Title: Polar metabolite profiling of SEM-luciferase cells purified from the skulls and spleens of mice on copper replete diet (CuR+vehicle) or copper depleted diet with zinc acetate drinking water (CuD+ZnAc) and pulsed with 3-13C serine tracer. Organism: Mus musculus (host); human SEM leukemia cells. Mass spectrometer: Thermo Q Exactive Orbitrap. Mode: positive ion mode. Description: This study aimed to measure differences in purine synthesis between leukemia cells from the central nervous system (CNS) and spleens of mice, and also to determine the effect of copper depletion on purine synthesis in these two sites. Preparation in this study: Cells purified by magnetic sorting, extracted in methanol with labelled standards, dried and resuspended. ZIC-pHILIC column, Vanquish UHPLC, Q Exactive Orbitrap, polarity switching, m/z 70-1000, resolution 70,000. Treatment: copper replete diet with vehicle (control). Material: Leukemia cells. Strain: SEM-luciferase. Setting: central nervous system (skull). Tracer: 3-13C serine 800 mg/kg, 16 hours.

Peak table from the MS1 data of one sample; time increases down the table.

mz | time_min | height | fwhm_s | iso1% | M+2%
118.093 | 4.66 | 5.8e5 | 19 | - | -
118.095 | 4.66 | 3.9e5 | 13 | - | -
140.068 | 4.66 | 3.9e5 | 23 | - | -
361.107 | 4.66 | 2.9e5 | 16 | - | -
489.332 | 4.66 | 1.9e5 | 117 | - | -
356.263 | 4.66 | 1.5e5 | 44 | - | -
377.307 | 4.66 | 1.4e5 | 34 | - | -
845.411 | 4.68 | 4.0e5 | 66 | - | -
73.076 | 4.68 | 3.8e5 | 6 | - | -
250.982 | 4.68 | 1.7e5 | 39 | - | -
502.213 | 4.68 | 1.5e5 | 11 | - | -
120.086 | 4.68 | 1.3e5 | 16 | - | -
269.080 | 4.68 | 1.2e5 | 9 | - | -
135.080 | 4.68 | 1.1e5 | 8 | - | -
118.121 | 4.70 | 7.7e5 | 22 | - | -
118.052 | 4.70 | 5.8e5 | 18 | - | -
231.093 | 4.70 | 5.1e5 | 42 | - | -
193.001 | 4.70 | 1.5e5 | 37 | - | -
445.309 | 4.70 | 1.2e5 | 24 | - | -
222.145 | 4.70 | 9.8e4 | 8 | - | -
91.106 | 4.72 | 1.6e5 | 15 | - | -
139.050 | 4.72 | 1.5e5 | 20 | - | -
441.921 | 4.72 | 1.2e5 | 10 | - | -
118.094 | 4.74 | 4.9e5 | 13 | - | -
452.902 | 4.74 | 3.7e5 | 24 | - | -
747.538 | 4.74 | 1.5e5 | 9 | - | -
144.138 | 4.74 | 1.3e5 | 25 | - | -
766.501 | 4.74 | 8.9e4 | 5 | - | -
830.426 | 4.76 | 3.4e5 | 28 | - | -
123.091 | 4.76 | 1.8e5 | 14 | - | -
847.879 | 4.76 | 1.7e5 | 17 | - | -
173.132 | 4.76 | 1.5e5 | 21 | - | -
256.221 | 4.76 | 1.4e5 | 15 | - | -
235.161 | 4.78 | 5.0e5 | 16 | - | -
264.072 | 4.78 | 4.4e5 | 21 | - | -
119.092 | 4.78 | 2.8e5 | 25 | - | -
413.960 | 4.78 | 1.7e5 | 29 | - | -
135.101 | 4.78 | 1.5e5 | 49 | - | -
174.123 | 4.78 | 1.4e5 | 8 | - | -
472.310 | 4.78 | 1.3e5 | 16 | - | -
210.194 | 4.78 | 1.2e5 | 14 | - | -
289.063 | 4.80 | 1.9e5 | 16 | - | -
115.050 | 4.80 | 1.5e5 | 29 | - | -
215.136 | 4.80 | 1.4e5 | 83 | - | -
131.085 | 4.80 | 1.3e5 | 7 | - | -
198.075 | 4.80 | 1.1e5 | 8 | - | -
810.529 | 4.80 | 1.1e5 | 21 | - | -
844.407 | 4.81 | 7.5e5 | 71 | - | -
101.071 | 4.81 | 5.5e5 | 7 | - | -
831.430 | 4.81 | 2.3e5 | 36 | - | -
614.450 | 4.81 | 2.2e5 | 69 | - | -
200.175 | 4.81 | 2.2e5 | 15 | - | -
118.075 | 4.81 | 2.1e5 | 20 | - | -
439.356 | 4.81 | 1.6e5 | 33 | - | -
151.057 | 4.81 | 1.5e5 | 13 | - | -
116.107 | 4.81 | 1.4e5 | 6 | - | -
179.125 | 4.81 | 1.2e5 | 14 | - | -
328.991 | 4.81 | 1.1e5 | 8 | - | -
703.512 | 4.81 | 9.6e4 | 6 | - | -
368.406 | 4.83 | 1.9e5 | 36 | - | -
421.313 | 4.83 | 1.7e5 | 67 | - | -
658.475 | 4.83 | 1.6e5 | 108 | - | -
275.062 | 4.83 | 1.3e5 | 18 | - | -
238.085 | 4.83 | 1.3e5 | 10 | - | -
102.091 | 4.83 | 1.1e5 | 45 | - | -
752.484 | 4.85 | 2.4e5 | 62 | - | -
109.101 | 4.85 | 1.7e5 | 46 | - | -
130.061 | 4.85 | 1.6e5 | 44 | - | -
190.070 | 4.85 | 1.5e5 | 25 | - | -
709.458 | 4.85 | 1.3e5 | 13 | - | -
483.379 | 4.85 | 1.2e5 | 46 | - | -
796.510 | 4.87 | 1.7e5 | 24 | - | -
98.096 | 4.87 | 1.2e5 | 13 | - | -
216.083 | 4.89 | 1.2e5 | 43 | - | -
198.112 | 4.89 | 1.2e5 | 29 | - | -
159.149 | 4.89 | 1.2e5 | 24 | - | -
237.191 | 4.91 | 5.9e5 | 83 | 22 | -
132.080 | 4.91 | 2.2e5 | 21 | - | -
242.170 | 4.91 | 1.6e5 | 60 | - | -
261.123 | 4.91 | 1.6e5 | 62 | - | -
198.103 | 4.91 | 1.5e5 | 24 | - | -
269.099 | 4.91 | 1.4e5 | 97 | - | -
846.412 | 4.91 | 1.4e5 | 46 | - | -
337.315 | 4.91 | 1.3e5 | 25 | - | -
420.296 | 4.91 | 1.3e5 | 28 | - | -
127.072 | 4.91 | 1.2e5 | 17 | - | -
334.099 | 4.91 | 1.2e5 | 24 | - | -
273.064 | 4.91 | 9.9e4 | 13 | - | -
126.100 | 4.91 | 9.3e4 | 10 | - | -
601.035 | 4.91 | 8.7e4 | 10 | - | -
146.059 | 4.93 | 8.8e5 | 21 | - | -
119.083 | 4.93 | 8.0e5 | 7 | - | -
159.091 | 4.93 | 4.9e5 | 22 | - | -
144.080 | 4.93 | 4.8e5 | 25 | - | -
136.021 | 4.93 | 2.6e5 | 220 | - | -
140.044 | 4.93 | 2.3e5 | 22 | - | -
380.318 | 4.93 | 1.9e5 | 72 | - | -
215.128 | 4.93 | 1.8e5 | 15 | - | -
324.276 | 4.93 | 1.4e5 | 30 | - | -
122.069 | 4.93 | 1.4e5 | 38 | - | -
